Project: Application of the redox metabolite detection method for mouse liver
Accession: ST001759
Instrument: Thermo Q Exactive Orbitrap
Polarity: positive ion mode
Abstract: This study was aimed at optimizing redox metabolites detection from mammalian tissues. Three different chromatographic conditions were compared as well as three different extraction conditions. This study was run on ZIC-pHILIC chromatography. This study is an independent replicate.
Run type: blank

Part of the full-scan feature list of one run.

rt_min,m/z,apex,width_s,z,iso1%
7.76,139.018,2.0e5,15,-,-
7.86,128.954,5.4e5,12,-,-
7.89,140.959,4.6e4,198,-,-
7.89,150.091,3.6e4,127,-,-
7.91,139.018,2.3e5,8,-,-
7.91,205.144,3.3e4,110,-,-
8.01,166.108,3.5e4,223,-,-
8.04,74.097,2.4e6,36,-,-
8.04,139.018,2.2e5,8,-,-
8.09,270.279,3.6e4,250,-,-
8.11,326.147,3.7e4,280,-,-
8.16,111.092,1.3e5,8,-,-
8.16,139.123,8.7e4,8,-,-
8.16,250.051,4.1e4,68,-,-
8.16,218.936,3.7e4,134,-,-
8.26,128.954,5.8e5,24,-,-
8.39,139.018,2.4e5,18,-,-
8.41,112.967,4.6e4,354,-,-
8.49,128.954,5.9e5,12,-,-
8.54,74.097,2.4e6,35,-,-
8.59,234.918,6.7e4,116,-,-
8.64,139.018,2.1e5,15,-,-
8.64,471.105,3.3e4,98,-,-
8.72,244.932,4.2e4,253,-,-
8.74,128.954,6.1e5,18,-,-
8.79,162.984,3.6e4,232,-,-
8.87,139.018,2.3e5,20,-,-
8.89,98.984,7.2e4,12,-,-
8.92,152.071,3.2e4,8,-,-
8.94,760.219,3.9e4,130,-,-
8.97,74.097,2.4e6,20,-,-
8.97,153.993,7.2e4,305,-,-
8.97,122.006,3.7e4,133,-,-
8.97,449.366,3.6e4,123,-,-
9.02,128.954,6.3e5,33,-,-
9.02,533.326,6.1e5,20,1,30
9.02,531.310,1.6e5,6,-,-
9.02,516.299,1.2e5,6,-,-
9.02,515.315,8.9e4,24,-,-
9.02,538.282,6.2e4,21,-,-
